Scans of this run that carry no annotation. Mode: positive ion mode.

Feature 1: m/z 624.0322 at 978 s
```
- 269.936   1
- 331.952   2
- 333.949   1
- 351.959   1
- 393.970   4
- 413.975   2
- 415.972   2
- 455.986   2
- 475.992   3
- 477.988   5
- 540.005   12
- 541.007   2
- 558.014   5
- 622.029   100
- 624.030   3
```

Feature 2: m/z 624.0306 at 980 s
```
- 125.991   1
- 331.953   2
- 351.959   1
- 393.968   4
- 413.975   2
- 415.971   2
- 455.987   2
- 475.991   3
- 477.988   5
- 540.006   11
- 541.009   1
- 558.016   4
- 622.029   100
- 624.034   2
```

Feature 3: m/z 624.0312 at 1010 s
```
- 269.936   1
- 289.942   2
- 331.953   2
- 351.959   1
- 393.969   3
- 413.975   3
- 415.972   2
- 455.985   3
- 475.991   4
- 477.987   6
- 540.005   15
- 541.008   2
- 558.015   5
- 622.029   100
- 624.032   2
```

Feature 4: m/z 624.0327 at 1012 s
```
- 331.952   2
- 351.959   1
- 393.970   3
- 413.975   2
- 415.971   1
- 455.986   3
- 457.979   1
- 475.992   3
- 477.987   5
- 540.005   12
- 541.008   2
- 558.015   4
- 622.029   100
- 624.033   3
```

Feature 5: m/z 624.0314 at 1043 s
```
- 289.943   1
- 331.953   2
- 393.969   3
- 413.975   2
- 415.970   2
- 455.986   2
- 457.982   1
- 475.993   3
- 477.987   5
- 540.005   11
- 541.008   1
- 558.015   4
- 622.029   100
- 624.033   2
```

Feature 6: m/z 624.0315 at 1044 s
```
- 291.935   1
- 331.952   2
- 351.958   2
- 393.969   4
- 413.976   2
- 415.969   3
- 455.986   3
- 475.992   3
- 477.988   6
- 540.004   12
- 541.007   2
- 558.014   4
- 622.029   100
- 624.033   2
```

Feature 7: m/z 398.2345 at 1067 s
```
- 115.960   100
- 116.971   24
- 117.962   16
- 133.968   19
- 168.030   14
- 203.075   12
- 204.975   19
- 220.864   14
- 229.074   14
- 229.923   15
- 238.871   25
- 248.859   12
- 252.932   16
- 311.944   14
- 330.957   13
- 355.950   28
- 373.959   14
- 393.972   20
```

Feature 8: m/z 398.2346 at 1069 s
```
- 100.956   14
- 115.959   100
- 117.961   16
- 133.968   29
- 157.968   28
- 220.862   18
- 229.922   17
- 238.872   29
- 247.930   34
- 256.889   19
- 268.932   18
- 268.984   15
- 269.937   16
- 274.975   21
- 275.775   14
- 279.893   14
- 316.985   24
- 327.962   16
```

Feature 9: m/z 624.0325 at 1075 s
```
- 269.936   1
- 289.942   1
- 331.952   2
- 393.969   3
- 413.975   2
- 415.970   2
- 455.986   3
- 475.991   3
- 477.987   5
- 540.005   13
- 541.006   2
- 558.014   4
- 622.029   100
- 624.032   3
```

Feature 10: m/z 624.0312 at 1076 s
```
- 289.940   1
- 331.952   2
- 351.958   1
- 393.970   4
- 395.966   1
- 413.975   2
- 415.972   2
- 455.985   3
- 475.992   3
- 477.987   5
- 540.004   13
- 541.007   2
- 558.015   4
- 622.028   100
- 624.032   2
```

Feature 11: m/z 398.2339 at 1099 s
```
- 113.973   27
- 115.960   100
- 116.971   20
- 117.960   23
- 133.973   17
- 164.993   16
- 167.017   17
- 196.105   16
- 220.863   19
- 238.875   25
- 244.921   17
- 247.934   20
- 271.941   28
- 313.938   19
- 339.207   18
- 355.200   17
- 375.959   27
- 393.969   17
```

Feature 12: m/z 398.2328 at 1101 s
```
- 113.966   17
- 115.960   100
- 117.959   17
- 133.971   20
- 157.029   19
- 160.989   20
- 191.002   14
- 211.049   14
- 213.083   16
- 220.861   20
- 247.934   29
- 295.974   24
- 308.946   16
- 309.949   22
- 329.949   18
- 351.960   15
- 373.964   18
- 375.958   22
```

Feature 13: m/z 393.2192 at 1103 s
```
- 134.992   12
- 165.035   12
- 231.061   11
- 251.077   12
- 283.098   11
- 307.134   38
- 308.136   10
- 309.151   56
- 310.149   13
- 311.165   100
- 312.165   18
- 325.145   19
- 327.161   33
- 328.158   12
- 329.176   58
- 330.183   11
- 347.186   27
- 348.190   15
```

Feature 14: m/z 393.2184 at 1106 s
```
- 165.035   22
- 179.052   15
- 239.077   11
- 253.086   14
- 257.086   11
- 305.116   15
- 307.135   38
- 309.151   57
- 310.153   15
- 311.165   100
- 312.166   22
- 325.144   15
- 327.163   34
- 329.176   90
- 330.178   20
- 347.187   46
- 348.192   13
- 365.197   11
```

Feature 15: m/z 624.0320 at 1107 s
```
- 331.953   2
- 351.960   1
- 373.964   1
- 393.969   4
- 413.975   3
- 415.971   2
- 455.985   3
- 475.992   3
- 477.988   5
- 540.005   12
- 541.006   2
- 558.015   4
- 622.029   100
- 624.031   2
```

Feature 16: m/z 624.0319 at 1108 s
```
- 289.942   1
- 331.953   2
- 351.959   1
- 393.969   4
- 413.973   3
- 415.972   2
- 455.987   2
- 475.991   4
- 477.986   5
- 540.005   12
- 541.007   2
- 558.016   4
- 622.028   100
- 624.032   3
```

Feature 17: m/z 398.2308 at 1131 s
```
- 113.965   13
- 115.960   100
- 133.970   29
- 141.076   9
- 173.134   10
- 194.966   10
- 208.963   10
- 220.864   23
- 227.930   11
- 238.870   16
- 243.936   10
- 247.931   13
- 306.897   9
- 311.961   9
- 337.183   12
- 373.967   14
- 393.971   14
- 395.967   19
```

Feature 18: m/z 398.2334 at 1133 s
```
- 115.959   100
- 116.966   22
- 133.968   25
- 157.967   19
- 247.930   17
- 256.879   21
- 269.933   15
- 290.923   22
- 298.974   15
- 311.955   16
- 313.947   20
- 331.956   22
- 337.181   16
- 348.001   15
- 350.949   22
- 355.196   16
- 373.966   16
- 393.961   17
```

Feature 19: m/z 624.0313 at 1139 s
```
- 289.942   1
- 331.953   2
- 351.958   1
- 393.969   4
- 413.974   3
- 415.971   2
- 455.986   3
- 457.982   1
- 475.991   3
- 477.989   6
- 540.005   13
- 541.008   2
- 558.015   4
- 622.029   100
- 624.032   3
```

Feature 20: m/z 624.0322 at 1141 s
```
- 125.992   1
- 269.937   1
- 289.942   2
- 291.938   1
- 331.953   2
- 351.957   2
- 393.970   3
- 413.975   2
- 415.971   2
- 455.986   3
- 457.982   1
- 475.991   4
- 477.987   5
- 540.005   14
- 541.008   2
- 558.015   5
- 622.028   100
- 624.035   2
```

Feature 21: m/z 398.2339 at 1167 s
```
- 113.962   33
- 115.960   100
- 117.971   22
- 131.976   30
- 133.969   41
- 192.867   26
- 208.981   28
- 220.860   56
- 238.873   32
- 245.932   27
- 277.974   22
- 288.929   22
- 309.954   28
- 317.989   23
- 331.949   35
- 333.949   22
- 355.956   22
- 373.963   33
```

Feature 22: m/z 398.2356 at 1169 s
```
- 113.962   22
- 115.848   13
- 115.960   100
- 117.959   23
- 154.002   12
- 220.863   46
- 227.959   12
- 241.063   13
- 311.949   16
- 313.941   28
- 316.990   12
- 331.954   20
- 334.933   13
- 351.324   12
- 360.206   12
- 371.966   13
- 375.958   17
- 393.968   23
```

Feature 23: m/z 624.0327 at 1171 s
```
- 269.935   1
- 289.943   1
- 331.952   2
- 351.958   2
- 393.970   4
- 413.976   3
- 415.972   2
- 455.986   3
- 457.982   1
- 475.992   4
- 477.988   6
- 478.984   1
- 540.004   14
- 541.006   2
- 558.014   5
- 622.028   100
- 624.033   2
```

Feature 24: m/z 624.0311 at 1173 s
```
- 269.936   1
- 289.942   1
- 290.927   1
- 329.957   1
- 331.954   2
- 351.959   1
- 353.954   1
- 393.970   4
- 413.974   3
- 415.971   2
- 455.985   3
- 475.993   4
- 477.988   7
- 540.004   14
- 541.008   2
- 558.014   4
- 622.029   100
- 624.032   2
```

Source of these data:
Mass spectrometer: maXis
Run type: blank
Title: Human dataset
